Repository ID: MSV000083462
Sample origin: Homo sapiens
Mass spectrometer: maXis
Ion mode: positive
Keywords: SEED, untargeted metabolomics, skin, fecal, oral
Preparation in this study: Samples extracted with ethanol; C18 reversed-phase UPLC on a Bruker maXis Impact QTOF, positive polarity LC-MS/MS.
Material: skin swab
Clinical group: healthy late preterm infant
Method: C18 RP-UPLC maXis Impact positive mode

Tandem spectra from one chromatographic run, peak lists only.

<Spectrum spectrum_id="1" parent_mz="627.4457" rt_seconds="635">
<mass>625.0420 624.0369 621.4179 563.3806 505.3385 496.3379 467.3109 447.2964 438.2917 409.2664 389.2538 380.2512 203.0961 174.0735</mass>
<rel_int>15 100 19 17 17 12 14 19 15 13 22 13 15 12</rel_int>
</Spectrum>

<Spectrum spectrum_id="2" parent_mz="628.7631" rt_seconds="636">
<mass>628.7623 621.4203 563.3762 525.3503 505.3407 496.3289 467.3149 447.2966 438.2912 409.2706 389.2501 380.2473 232.1151 117.0925</mass>
<rel_int>100 2 2 1 2 1 2 3 2 2 2 1 2 2</rel_int>
</Spectrum>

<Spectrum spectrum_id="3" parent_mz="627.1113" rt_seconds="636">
<mass>624.0373 623.0347 621.4240 563.3808 505.3406 496.8340 496.3275 467.3106 447.2975 409.2723 389.2520 380.2472 203.0945 117.0912</mass>
<rel_int>100 14 17 21 19 12 12 15 20 13 24 12 14 14</rel_int>
</Spectrum>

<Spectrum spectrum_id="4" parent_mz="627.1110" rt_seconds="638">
<mass>624.0392 621.4222 563.3806 505.3394 496.3322 467.3094 447.2968 438.7931 438.2916 409.2689 389.2536 380.2507 174.0731 117.0909</mass>
<rel_int>100 33 23 37 17 19 27 17 20 24 23 16 20 14</rel_int>
</Spectrum>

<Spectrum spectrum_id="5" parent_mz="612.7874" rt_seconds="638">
<mass>609.7507 563.3789 505.3403 447.2950 389.2557 233.1773 175.1346 166.1297 157.1233 137.1075 117.0913 115.0753 108.0862 87.0441</mass>
<rel_int>42 46 49 61 52 52 56 41 61 61 99 46 100 42</rel_int>
</Spectrum>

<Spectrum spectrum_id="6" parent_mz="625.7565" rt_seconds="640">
<mass>624.0361 623.0355 622.0320 563.3809 558.0192 541.0138 540.0076 505.3385 477.9918 447.2936 438.2903 409.2707 393.9737 389.2565</mass>
<rel_int>16 100 90 4 5 10 14 5 7 6 5 6 4 5</rel_int>
</Spectrum>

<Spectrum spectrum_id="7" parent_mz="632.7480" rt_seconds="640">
<mass>630.7661 630.4323 630.1001 629.7657 629.4306 629.0969 628.7615 621.4205 563.3806 505.3410 447.2906 249.0660 203.0943 174.0749</mass>
<rel_int>3 7 18 56 100 56 4 1 2 2 1 2 1 1</rel_int>
</Spectrum>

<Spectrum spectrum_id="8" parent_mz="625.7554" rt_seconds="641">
<mass>624.0360 623.0356 622.0323 558.0198 541.0132 540.0121 505.3384 477.9944 475.9964 447.2950 438.2916 409.2689 393.9758 389.2546</mass>
<rel_int>19 100 91 5 8 14 5 8 5 5 5 4 4 6</rel_int>
</Spectrum>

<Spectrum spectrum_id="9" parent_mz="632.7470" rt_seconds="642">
<mass>630.7681 630.4337 630.0995 629.7664 629.4316 629.0972 628.7590 621.4245 563.3793 505.3360 447.2955 307.1054 249.0672 174.0745</mass>
<rel_int>2 6 17 58 100 56 5 2 2 1 2 1 1 1</rel_int>
</Spectrum>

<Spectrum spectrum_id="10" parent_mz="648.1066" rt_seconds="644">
<mass>648.1082 621.4349 467.8100 447.2999 409.2681 338.0973 337.1032 273.1952 261.1382 233.1158 232.1148 203.0923 174.0707 117.0956</mass>
<rel_int>100 3 3 3 2 3 15 2 4 3 4 4 4 3</rel_int>
</Spectrum>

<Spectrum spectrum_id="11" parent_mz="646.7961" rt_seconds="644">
<mass>621.4346 574.8754 563.3807 496.3370 447.2998 438.2900 389.2506 337.1079 261.1378 203.0954 186.1250 97.0646</mass>
<rel_int>49 40 73 44 100 50 43 95 48 46 76 51</rel_int>
</Spectrum>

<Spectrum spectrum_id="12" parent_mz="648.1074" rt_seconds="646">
<mass>648.1079 621.4338 563.3799 505.3391 503.3210 467.3121 447.2965 438.2863 429.2832 389.2523 380.2454 337.1068 313.2025 117.0908</mass>
<rel_int>100 2 2 3 2 2 4 2 2 2 2 8 2 2</rel_int>
</Spectrum>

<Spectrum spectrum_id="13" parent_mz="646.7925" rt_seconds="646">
<mass>621.4299 563.3787 505.3391 503.3196 467.3082 447.3008 409.2674 389.2587 337.1098 331.2060 262.1372 232.1146 203.0925 186.1257</mass>
<rel_int>69 86 47 62 83 100 46 78 47 44 48 57 100 56</rel_int>
</Spectrum>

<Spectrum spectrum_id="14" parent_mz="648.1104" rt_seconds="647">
<mass>648.1084 621.4231 563.3740 505.3372 467.3082 447.3004 445.2830 438.2889 409.2720 389.2552 380.2513 337.1050 175.1335 117.0893</mass>
<rel_int>100 3 2 3 3 2 2 3 4 2 2 4 2 2</rel_int>
</Spectrum>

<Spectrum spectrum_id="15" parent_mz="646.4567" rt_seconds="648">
<mass>621.4189 563.3820 505.3365 496.3333 467.3114 447.2951 438.2911 409.2697 389.2515 380.2529 337.1105 175.1348 174.0743 117.0900</mass>
<rel_int>100 64 72 70 67 95 87 71 91 53 43 43 47 47</rel_int>
</Spectrum>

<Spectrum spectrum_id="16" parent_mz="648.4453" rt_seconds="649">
<mass>648.4442 622.4305 621.4238 563.3836 505.3350 496.3344 467.3141 447.2962 438.7926 438.2909 409.2695 389.2561 380.2468 117.0920</mass>
<rel_int>100 1 2 2 2 2 2 2 1 2 2 3 2 2</rel_int>
</Spectrum>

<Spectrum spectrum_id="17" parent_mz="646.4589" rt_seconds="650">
<mass>621.4266 563.3800 505.3381 496.3328 467.3116 447.2952 438.7942 438.2926 409.2714 389.2536 380.2475 203.0951 186.1254 117.0920</mass>
<rel_int>74 54 67 41 67 89 50 100 81 83 56 46 51 54</rel_int>
</Spectrum>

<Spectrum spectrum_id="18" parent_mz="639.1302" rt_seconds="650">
<mass>621.4233 563.3796 505.3385 496.8328 496.3341 467.8133 467.3129 447.2961 438.2914 409.7738 409.2698 389.2556 380.2479 117.0918</mass>
<rel_int>43 42 62 47 67 40 85 77 100 44 98 67 56 66</rel_int>
</Spectrum>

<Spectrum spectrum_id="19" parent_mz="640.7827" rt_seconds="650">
<mass>638.4289 638.0926 563.3794 505.3382 496.3329 467.3137 447.2967 438.7935 438.2914 409.2705 389.2552 380.2485 175.1339 117.0910</mass>
<rel_int>38 41 37 65 65 70 88 37 86 100 58 68 43 53</rel_int>
</Spectrum>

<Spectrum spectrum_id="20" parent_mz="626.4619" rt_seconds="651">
<mass>624.0364 623.3789 623.0360 622.0325 559.0195 541.0114 540.0136 478.9951 477.0025 175.1336 157.1229 117.0914 115.0751 99.0805</mass>
<rel_int>24 4 100 3 4 9 2 4 2 4 2 8 3 2</rel_int>
</Spectrum>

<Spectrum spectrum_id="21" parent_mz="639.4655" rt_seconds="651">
<mass>525.3568 505.3382 496.3333 467.3136 447.2971 438.7925 438.2907 409.7720 409.2700 389.2539 380.2490 371.2468 351.2287 117.0909</mass>
<rel_int>48 60 65 68 95 42 100 45 88 70 80 49 42 37</rel_int>
</Spectrum>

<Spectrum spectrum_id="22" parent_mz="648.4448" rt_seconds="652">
<mass>648.4446 621.4222 563.3812 525.3517 505.3411 496.3336 467.3131 447.2963 438.2915 409.7715 409.2697 389.2542 380.2476 117.0914</mass>
<rel_int>100 3 3 1 3 2 2 2 2 1 2 2 2 1</rel_int>
</Spectrum>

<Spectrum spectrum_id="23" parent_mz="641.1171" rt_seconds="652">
<mass>505.3387 496.3330 467.8145 467.3127 447.2952 438.7931 438.2914 409.7713 409.2682 389.2547 380.2500 351.2277 175.1333 117.0916</mass>
<rel_int>64 54 39 74 76 44 100 39 72 77 67 38 38 43</rel_int>
</Spectrum>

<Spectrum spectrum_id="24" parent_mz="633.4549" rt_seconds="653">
<mass>621.4196 563.3785 505.3400 447.2954 389.2544 233.1757 175.1346 166.1277 157.1236 137.1075 117.0916 115.0752 108.0862 87.0443</mass>
<rel_int>36 35 46 42 31 31 60 27 52 61 77 42 100 31</rel_int>
</Spectrum>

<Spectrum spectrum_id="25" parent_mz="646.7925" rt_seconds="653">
<mass>622.4244 621.4233 563.3810 505.3364 496.3362 467.8108 467.3127 447.2965 438.2915 409.2718 389.2534 380.2489 313.2038 117.0916</mass>
<rel_int>36 77 100 68 42 35 79 91 87 57 75 48 46 46</rel_int>
</Spectrum>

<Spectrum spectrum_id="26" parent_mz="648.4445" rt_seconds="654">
<mass>648.4444 621.4205 563.3822 525.3531 505.3373 496.3339 467.3111 447.2966 438.2910 409.2696 389.2561 380.2484 351.2279 313.2020</mass>
<rel_int>100 2 2 1 2 1 2 3 3 2 2 2 1 1</rel_int>
</Spectrum>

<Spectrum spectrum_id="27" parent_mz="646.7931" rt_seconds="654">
<mass>621.4218 563.3790 525.3510 505.3386 496.3336 467.8148 467.3128 447.2969 438.7943 438.2932 409.2719 389.2541 380.2489 117.0917</mass>
<rel_int>77 63 46 74 54 45 71 100 38 82 75 77 47 54</rel_int>
</Spectrum>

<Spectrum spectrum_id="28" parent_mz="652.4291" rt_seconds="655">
<mass>650.1204 649.7813 649.4475 649.1141 648.7785 648.4436 648.1176 621.4193 563.3784 505.3347 447.2983 423.1931 337.1078 249.0464</mass>
<rel_int>3 15 48 100 96 17 2 2 3 3 3 3 5 2</rel_int>
</Spectrum>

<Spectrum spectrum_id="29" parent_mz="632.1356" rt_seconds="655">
<mass>629.0968 563.3785 505.3389 447.2967 389.2543 233.1764 175.1357 166.1288 157.1246 137.1070 117.0915 115.0758 108.0864 87.0438</mass>
<rel_int>33 40 51 53 41 34 63 39 44 50 71 35 100 34</rel_int>
</Spectrum>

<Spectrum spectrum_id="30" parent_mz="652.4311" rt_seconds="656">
<mass>650.1146 649.7811 649.4478 649.1134 648.7787 648.4454 648.1115 621.4244 563.3815 505.3357 447.2968 337.1076 249.0661 174.0749</mass>
<rel_int>4 15 50 99 100 13 2 3 4 3 3 5 2 2</rel_int>
</Spectrum>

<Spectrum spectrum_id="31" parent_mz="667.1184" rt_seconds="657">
<mass>667.1187 648.4372 648.1164 505.3382 467.3152 447.2991 291.1618 290.1578 261.1370 232.1149 203.0907 174.0729 115.0750</mass>
<rel_int>100 7 8 9 9 9 10 8 10 11 7 10 7</rel_int>
</Spectrum>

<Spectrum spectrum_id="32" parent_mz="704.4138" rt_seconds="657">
<mass>649.4509 649.1094 648.7779 648.5131 648.4457 648.1086 366.1399 365.1406</mass>
<rel_int>9 28 49 5 100 69 5 17</rel_int>
</Spectrum>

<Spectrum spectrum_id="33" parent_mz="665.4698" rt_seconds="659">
<mass>663.4652 621.4269 619.4092 505.3297 467.8108 447.2906 445.2730 389.2551 380.2512 331.2070 313.2006 290.1583 232.1156 186.1272</mass>
<rel_int>61 91 53 97 88 100 62 58 81 64 79 55 83 68</rel_int>
</Spectrum>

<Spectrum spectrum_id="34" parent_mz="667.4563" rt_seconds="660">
<mass>667.4558 621.4180 563.3928 554.3708 505.3374 496.3291 467.3119 447.2999 445.2801 438.2939 409.2704 389.2559 117.0920 115.0756</mass>
<rel_int>100 3 2 3 3 3 3 3 2 3 3 3 2 3</rel_int>
</Spectrum>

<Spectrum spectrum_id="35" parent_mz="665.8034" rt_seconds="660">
<mass>621.4236 619.4221 563.3798 525.8527 496.3381 467.8181 447.2999 445.2808 438.7855 438.2932 389.2543 371.2426 233.1775 117.0902</mass>
<rel_int>79 47 95 57 51 56 61 76 69 58 100 48 59 53</rel_int>
</Spectrum>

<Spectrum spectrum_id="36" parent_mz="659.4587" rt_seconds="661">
<mass>657.7761 657.4416 621.4202 525.3530 496.3363 467.3133 466.3049 447.2956 445.2770 438.2892 409.7701 387.2360 380.2485 115.0766</mass>
<rel_int>91 100 21 18 19 23 18 30 22 35 19 17 19 17</rel_int>
</Spectrum>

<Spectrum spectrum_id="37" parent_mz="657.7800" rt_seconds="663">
<mass>657.7778 525.3537 505.3356 496.3312 467.3120 447.2943 438.2894 409.2650 389.2546 387.2373 380.2486 371.2406 117.0910 115.0750</mass>
<rel_int>100 26 37 31 44 39 53 35 43 24 31 24 37 28</rel_int>
</Spectrum>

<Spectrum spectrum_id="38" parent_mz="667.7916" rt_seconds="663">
<mass>667.7909 621.4183 563.3799 525.3513 505.3391 496.3325 467.3115 447.2954 438.2913 409.7715 409.2671 389.2518 380.2479 186.1264</mass>
<rel_int>100 2 3 2 3 2 3 3 3 2 3 3 2 2</rel_int>
</Spectrum>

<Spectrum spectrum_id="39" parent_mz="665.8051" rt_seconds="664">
<mass>621.4204 563.3765 525.3511 505.3398 496.3348 467.3097 447.2958 438.7905 438.2930 409.2685 389.2512 380.2495 313.2001 117.0922</mass>
<rel_int>88 90 54 76 75 84 100 43 88 67 89 56 45 58</rel_int>
</Spectrum>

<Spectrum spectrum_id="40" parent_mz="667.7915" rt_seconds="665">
<mass>667.7922 621.4240 563.3810 505.3372 496.3338 467.3115 447.2953 438.7930 438.2906 409.2723 389.2546 380.2483 351.2296 117.0912</mass>
<rel_int>100 3 3 3 2 3 3 2 3 2 3 3 2 2</rel_int>
</Spectrum>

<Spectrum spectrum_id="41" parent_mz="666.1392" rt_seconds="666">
<mass>621.4216 563.3777 525.3544 505.3378 496.3341 467.8127 467.3128 447.2967 438.2916 409.2713 389.2543 380.2505 351.2276 186.1252</mass>
<rel_int>96 86 45 86 50 52 100 99 79 93 74 68 48 45</rel_int>
</Spectrum>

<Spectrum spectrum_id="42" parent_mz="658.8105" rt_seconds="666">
<mass>563.3774 525.3543 505.3406 496.3323 467.3129 447.2956 438.7954 438.2900 409.7724 409.2693 389.2547 380.2473 351.2285 117.0915</mass>
<rel_int>46 49 51 59 84 100 46 94 49 89 69 73 46 62</rel_int>
</Spectrum>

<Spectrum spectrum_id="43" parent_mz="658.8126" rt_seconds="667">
<mass>563.3782 525.3550 505.3354 496.8327 496.3322 467.3105 447.2963 438.7916 438.2907 409.2704 389.2527 380.2501 351.2288 117.0915</mass>
<rel_int>49 44 55 42 57 92 95 48 100 100 68 70 44 45</rel_int>
</Spectrum>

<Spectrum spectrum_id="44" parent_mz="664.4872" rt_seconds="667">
<mass>621.4231 563.3794 525.3543 505.3378 496.3332 467.8108 467.3118 447.2972 438.7929 438.2910 409.7730 409.2694 389.2533 380.2473</mass>
<rel_int>59 52 45 57 60 39 72 100 43 69 47 64 59 41</rel_int>
</Spectrum>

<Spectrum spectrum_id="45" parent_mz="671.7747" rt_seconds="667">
<mass>669.4634 669.1302 668.7944 668.4600 668.1256 667.7909 667.4574 621.4241 563.3817 505.3365 365.1474 307.1085 249.0650 174.0744</mass>
<rel_int>3 11 40 75 100 14 3 2 2 2 1 1 2 1</rel_int>
</Spectrum>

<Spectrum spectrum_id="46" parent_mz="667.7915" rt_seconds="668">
<mass>667.7917 621.4241 563.3776 554.3740 505.3376 496.3337 467.8128 467.3122 447.2958 438.7896 438.2921 409.2695 389.2556 380.2480</mass>
<rel_int>100 2 3 1 3 2 1 3 3 1 3 3 2 1</rel_int>
</Spectrum>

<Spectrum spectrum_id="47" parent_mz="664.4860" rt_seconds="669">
<mass>621.4210 563.3812 525.3528 505.3368 496.8343 496.3314 467.8142 467.3100 447.2965 438.2902 409.7732 409.2693 389.2529 380.2490</mass>
<rel_int>82 62 51 82 43 68 40 74 89 100 49 80 80 63</rel_int>
</Spectrum>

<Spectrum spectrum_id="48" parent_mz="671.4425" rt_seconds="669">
<mass>669.4629 669.1287 668.7952 668.4600 668.1255 667.7913 667.4559 621.4156 563.3813 505.3371</mass>
<rel_int>2 7 22 67 100 80 7 1 1 1</rel_int>
</Spectrum>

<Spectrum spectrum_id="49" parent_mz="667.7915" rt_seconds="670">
<mass>667.7911 621.4229 563.3793 525.3529 505.3383 496.3307 467.3116 447.2968 438.7916 438.2901 409.7712 409.2694 389.2546 380.2467</mass>
<rel_int>100 2 2 2 3 2 2 3 1 3 1 2 3 1</rel_int>
</Spectrum>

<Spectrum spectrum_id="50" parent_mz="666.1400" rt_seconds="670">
<mass>621.4210 563.3786 525.3531 505.3362 496.3326 467.8110 467.3115 447.2979 438.7916 438.2907 409.2696 389.2547 380.2487 175.1343</mass>
<rel_int>84 74 51 86 75 56 100 98 48 97 82 98 67 47</rel_int>
</Spectrum>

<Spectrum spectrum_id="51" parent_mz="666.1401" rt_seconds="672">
<mass>621.4225 563.3782 525.3522 505.3370 496.3309 467.8130 467.3134 447.2960 438.2920 409.2687 389.2532 380.2478 351.2264 117.0914</mass>
<rel_int>71 68 53 80 71 43 90 100 91 83 73 64 40 41</rel_int>
</Spectrum>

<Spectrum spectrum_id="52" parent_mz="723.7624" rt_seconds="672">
<mass>669.1425 668.7889 668.6019 668.4578 668.3923 668.1241 667.9056 667.7903 667.4575 667.1189</mass>
<rel_int>3 9 3 23 4 64 3 98 100 4</rel_int>
</Spectrum>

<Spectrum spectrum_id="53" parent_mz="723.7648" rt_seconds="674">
<mass>669.1273 668.7881 668.4614 668.1259 667.7930 667.4561</mass>
<rel_int>6 12 23 67 100 74</rel_int>
</Spectrum>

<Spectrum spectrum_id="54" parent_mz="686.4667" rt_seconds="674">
<mass>686.4688 668.1230 667.8066 621.4204 505.3358 503.3315 496.3282 467.3165 447.2941 387.2342 379.7413 290.1611 174.0743 117.0898</mass>
<rel_int>100 7 5 7 6 4 6 6 8 4 5 7 6 4</rel_int>
</Spectrum>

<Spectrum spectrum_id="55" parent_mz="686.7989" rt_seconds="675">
<mass>686.8015 679.4585 667.7964 621.4212 554.3706 525.8548 503.3310 467.3051 466.2973 409.2680 389.2545 380.2440 290.1603 232.1194</mass>
<rel_int>100 3 4 4 3 3 3 3 3 5 3 3 3 5</rel_int>
</Spectrum>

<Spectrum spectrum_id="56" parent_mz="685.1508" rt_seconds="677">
<mass>679.4589 621.4246 563.3781 561.3617 505.3400 467.3111 447.2986 438.2882 409.7748 409.2668 408.2609 389.2561 117.0912 115.0746</mass>
<rel_int>77 66 46 39 48 82 57 100 38 63 46 43 41 53</rel_int>
</Spectrum>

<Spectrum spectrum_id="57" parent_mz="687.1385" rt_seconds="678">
<mass>687.1379 679.4654 621.4257 563.3783 525.3555 505.3400 496.3301 467.3116 447.2969 438.2918 409.2670 389.2548 380.2475 371.2422</mass>
<rel_int>100 3 4 4 3 3 2 3 4 4 4 3 3 2</rel_int>
</Spectrum>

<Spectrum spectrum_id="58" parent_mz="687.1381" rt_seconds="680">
<mass>687.1379 679.4670 621.4227 563.3778 505.3367 496.8356 496.3328 467.8175 467.3108 447.2954 438.2886 409.2686 389.2568 380.2466</mass>
<rel_int>100 3 3 3 3 2 3 2 4 3 3 3 3 3</rel_int>
</Spectrum>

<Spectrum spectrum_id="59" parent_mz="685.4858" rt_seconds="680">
<mass>679.4644 621.4216 563.3775 505.3402 496.3340 467.8123 467.3123 447.2956 438.7932 438.2896 409.2646 389.2544 380.2481 157.1048</mass>
<rel_int>78 83 88 73 79 46 80 82 57 100 76 88 80 51</rel_int>
</Spectrum>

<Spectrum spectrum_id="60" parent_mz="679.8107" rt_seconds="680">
<mass>677.7893 677.4578 677.1210 676.7901 505.3365 496.3329 467.8153 467.3111 447.2972 438.2910 409.2674 389.2533 380.2495 365.1399</mass>
<rel_int>34 66 90 100 38 45 28 52 39 48 42 29 29 39</rel_int>
</Spectrum>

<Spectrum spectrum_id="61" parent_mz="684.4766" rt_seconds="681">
<mass>679.4658 621.4207 563.3770 525.3525 505.3355 496.3327 467.3118 447.2946 438.2886 409.2703 389.2540 380.2464 351.2264 117.0923</mass>
<rel_int>92 67 56 55 53 41 100 63 97 69 52 59 35 35</rel_int>
</Spectrum>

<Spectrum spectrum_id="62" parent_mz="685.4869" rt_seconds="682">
<mass>679.4628 621.4193 563.3786 525.3531 505.3376 496.3309 467.3123 447.2976 438.2912 409.2701 389.2519 380.2488 351.2275 186.1248</mass>
<rel_int>72 69 73 63 81 90 84 100 90 83 73 65 45 46</rel_int>
</Spectrum>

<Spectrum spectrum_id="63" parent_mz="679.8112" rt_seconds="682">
<mass>677.4564 677.1255 676.7870 563.3812 525.3546 505.3379 496.3323 467.3123 447.2992 438.2894 409.2672 389.2560 380.2498 365.1391</mass>
<rel_int>80 93 88 52 56 50 69 95 78 88 100 66 60 50</rel_int>
</Spectrum>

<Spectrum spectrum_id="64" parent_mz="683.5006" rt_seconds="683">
<mass>679.4643 621.4227 563.3823 505.3374 496.3300 467.8131 467.3127 447.2975 438.7897 438.2883 409.7713 409.2693 389.2568 380.2489</mass>
<rel_int>67 61 51 63 73 46 80 83 44 100 50 75 57 70</rel_int>
</Spectrum>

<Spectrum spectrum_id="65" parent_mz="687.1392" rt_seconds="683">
<mass>687.1382 679.4639 621.4238 563.3793 525.3519 505.3390 496.3344 467.8159 467.3111 447.2962 438.2914 409.2691 389.2524 380.2475</mass>
<rel_int>100 3 3 3 2 3 2 2 3 2 3 4 3 3</rel_int>
</Spectrum>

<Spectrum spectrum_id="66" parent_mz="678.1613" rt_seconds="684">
<mass>563.3780 554.3731 525.3538 505.3399 496.8340 496.3333 467.8109 467.3115 447.2957 438.7910 438.2909 409.2706 389.2554 380.2481</mass>
<rel_int>44 48 50 57 40 62 50 92 81 42 100 79 62 59</rel_int>
</Spectrum>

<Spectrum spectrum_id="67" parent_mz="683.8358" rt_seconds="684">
<mass>679.4592 621.4214 563.3776 525.3513 505.3360 496.3309 467.8123 467.3129 447.2960 438.2906 409.2693 389.2544 380.2474 117.0913</mass>
<rel_int>66 55 41 43 49 66 41 100 69 87 66 70 67 47</rel_int>
</Spectrum>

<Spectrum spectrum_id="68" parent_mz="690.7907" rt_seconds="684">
<mass>688.8073 688.4755 688.1424 687.8077 687.4728 687.1385 686.8043 621.4193</mass>
<rel_int>1 6 20 57 99 100 8 1</rel_int>
</Spectrum>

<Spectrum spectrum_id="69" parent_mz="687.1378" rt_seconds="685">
<mass>687.1379 679.4622 621.4198 563.3793 525.3531 505.3374 496.3336 467.3106 447.2955 438.7914 438.2899 409.2689 389.2516 380.2492</mass>
<rel_int>100 3 3 2 2 2 3 3 3 2 4 3 2 2</rel_int>
</Spectrum>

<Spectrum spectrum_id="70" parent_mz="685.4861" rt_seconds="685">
<mass>679.4630 621.4182 563.3804 525.3542 505.3366 496.8370 496.3320 467.8114 467.3101 447.2951 438.2897 409.2719 389.2539 380.2477</mass>
<rel_int>85 74 75 62 62 47 74 44 77 93 100 82 69 59</rel_int>
</Spectrum>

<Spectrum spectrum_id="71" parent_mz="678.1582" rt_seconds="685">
<mass>525.3512 505.3380 496.8308 496.3325 467.3122 447.2949 438.7937 438.2921 409.7720 409.2710 389.2538 380.2472 186.1270 117.0909</mass>
<rel_int>57 51 44 82 98 79 45 100 45 97 60 69 46 49</rel_int>
</Spectrum>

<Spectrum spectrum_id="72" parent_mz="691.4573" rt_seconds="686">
<mass>691.4656 688.8043 688.4758 688.1417 687.8065 687.4752 687.1386 679.4686 621.4284 597.3210 563.3820 505.3398 447.2940 249.0647</mass>
<rel_int>7 6 32 69 100 18 5 4 3 2 4 3 3 3</rel_int>
</Spectrum>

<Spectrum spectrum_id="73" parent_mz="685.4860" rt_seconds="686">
<mass>679.4614 621.4199 563.3793 525.3531 505.3377 496.3348 467.8152 467.3112 447.2949 438.7904 438.2904 409.2699 389.2538 380.2473</mass>
<rel_int>99 58 61 57 65 70 43 100 90 45 97 85 68 70</rel_int>
</Spectrum>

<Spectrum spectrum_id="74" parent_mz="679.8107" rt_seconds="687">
<mass>621.4225 563.3794 525.3502 505.3385 496.3341 467.3109 447.2946 438.7916 438.2904 409.2686 389.2548 380.2472 351.2269 117.0919</mass>
<rel_int>45 42 49 58 75 100 80 46 84 86 60 64 39 47</rel_int>
</Spectrum>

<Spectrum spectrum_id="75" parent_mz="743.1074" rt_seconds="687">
<mass>688.8119 688.1425 687.8085 687.4720 687.3655 687.1389 686.9503 686.8034 686.4789 686.1437</mass>
<rel_int>1 10 29 56 2 100 2 78 1 2</rel_int>
</Spectrum>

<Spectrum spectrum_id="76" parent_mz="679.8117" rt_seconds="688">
<mass>563.3781 525.3515 505.3382 496.8343 496.3314 467.8135 467.3116 447.2939 438.7914 438.2893 409.2699 389.2545 380.2499 117.0907</mass>
<rel_int>52 54 64 45 64 57 100 90 56 98 93 65 77 48</rel_int>
</Spectrum>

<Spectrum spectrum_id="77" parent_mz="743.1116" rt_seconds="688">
<mass>688.4879 688.1417 687.8086 687.6590 687.6066 687.4720 687.2635 687.1394 686.8049 686.4716</mass>
<rel_int>3 12 34 2 2 62 2 95 100 2</rel_int>
</Spectrum>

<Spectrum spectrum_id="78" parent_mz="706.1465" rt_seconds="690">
<mass>706.1497 687.4694 687.1381 686.8047 563.3867 525.3478 467.3150 447.2891 426.2373 409.2660 366.1332 365.1402 232.1163 186.1256</mass>
<rel_int>100 7 23 22 7 5 12 6 6 6 7 23 8 7</rel_int>
</Spectrum>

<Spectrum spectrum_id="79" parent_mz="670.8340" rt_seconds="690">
<mass>668.4523 668.1224 667.7907 667.4504 563.3793 505.3332 447.2959 233.1769 175.1358 166.1289 157.1242 137.1075 117.0925 108.0859</mass>
<rel_int>18 41 100 45 11 12 16 14 18 11 14 18 21 29</rel_int>
</Spectrum>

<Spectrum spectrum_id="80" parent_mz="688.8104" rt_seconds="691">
<mass>687.1381 686.8038 686.4638 679.4636 621.4204 505.3398 496.3332 467.8140 467.3112 447.2959 438.7933 438.2896 409.2678 389.2530</mass>
<rel_int>100 90 1 2 1 1 2 1 1 2 1 2 2 1</rel_int>
</Spectrum>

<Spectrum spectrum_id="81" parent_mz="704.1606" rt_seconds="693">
<mass>687.1387 686.8123 679.4618 677.4506 525.3448 505.3420 496.8341 496.3307 467.3120 447.2959 380.2450 365.1382 175.1327 117.0910</mass>
<rel_int>29 30 51 28 33 36 34 50 38 51 31 100 27 34</rel_int>
</Spectrum>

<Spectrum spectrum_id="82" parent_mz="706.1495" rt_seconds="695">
<mass>706.1489 687.4725 687.1385 686.7955 679.4608 621.4261 505.3376 496.8390 496.3298 447.2966 438.2921 409.2699 365.1409 117.0910</mass>
<rel_int>100 4 5 3 3 4 3 3 4 3 4 3 7 3</rel_int>
</Spectrum>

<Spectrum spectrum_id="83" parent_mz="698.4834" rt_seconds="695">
<mass>696.8047 696.4734 696.1344 621.4232 505.3272 467.8151 467.3130 438.2873 437.2813 409.2668 389.2519 387.2415 117.0921 115.0746</mass>
<rel_int>57 100 81 8 11 6 9 10 6 8 9 8 9 7</rel_int>
</Spectrum>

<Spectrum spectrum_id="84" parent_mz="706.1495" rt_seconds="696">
<mass>706.1498 686.8074 679.4621 525.3500 505.3371 496.3308 467.3075 447.2930 438.7937 438.2912 409.2683 380.2503 365.1397 186.1257</mass>
<rel_int>100 4 4 3 4 4 3 4 3 3 3 3 5 3</rel_int>
</Spectrum>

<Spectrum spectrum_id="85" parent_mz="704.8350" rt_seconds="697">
<mass>679.4583 621.4269 563.3793 525.3546 505.3375 496.3320 467.8130 467.3128 447.2922 438.2935 409.2728 389.2542 380.2466 365.1391</mass>
<rel_int>59 50 70 63 100 48 67 100 57 68 60 53 48 85</rel_int>
</Spectrum>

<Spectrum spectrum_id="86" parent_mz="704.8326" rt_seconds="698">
<mass>679.4655 621.4219 554.3698 525.3527 505.3372 496.3346 467.3105 447.2961 438.7941 438.2949 409.2687 389.2509 380.2467 365.1391</mass>
<rel_int>67 66 50 56 69 59 100 64 62 58 82 68 54 67</rel_int>
</Spectrum>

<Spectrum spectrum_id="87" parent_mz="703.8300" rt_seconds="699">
<mass>679.4653 563.3798 525.3539 505.3331 496.8343 496.3345 467.3123 447.2943 438.2896 409.2711 389.2561 380.2490 351.2285 117.0909</mass>
<rel_int>47 59 67 54 50 77 100 64 79 74 45 53 44 44</rel_int>
</Spectrum>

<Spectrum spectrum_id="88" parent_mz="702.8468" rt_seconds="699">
<mass>679.4579 621.4124 525.3513 496.8358 496.3328 467.8126 467.3113 447.2977 438.7919 438.2893 409.2696 389.2573 380.2484 371.2442</mass>
<rel_int>48 65 53 54 65 63 84 69 48 100 79 53 67 43</rel_int>
</Spectrum>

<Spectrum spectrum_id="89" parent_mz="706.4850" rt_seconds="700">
<mass>706.4854 679.4640 621.4214 563.3798 525.3538 505.3351 496.3313 467.8150 467.3103 447.2946 438.2932 409.2705 389.2538 380.2477</mass>
<rel_int>100 3 2 3 3 2 3 2 4 3 3 4 2 3</rel_int>
</Spectrum>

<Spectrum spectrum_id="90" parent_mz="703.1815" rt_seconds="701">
<mass>679.4631 621.4205 563.3789 554.3720 505.3347 496.8308 496.3339 467.8119 467.3104 447.2942 438.2910 409.2680 389.2520 380.2538</mass>
<rel_int>59 57 57 55 58 49 77 53 76 68 100 70 49 60</rel_int>
</Spectrum>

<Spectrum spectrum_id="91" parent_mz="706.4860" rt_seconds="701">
<mass>706.4852 679.4603 621.4199 563.3789 505.3398 496.3329 467.8091 467.3106 447.2949 438.7930 438.2884 409.2688 389.2534 380.2489</mass>
<rel_int>100 2 3 2 2 3 2 4 2 2 4 4 3 3</rel_int>
</Spectrum>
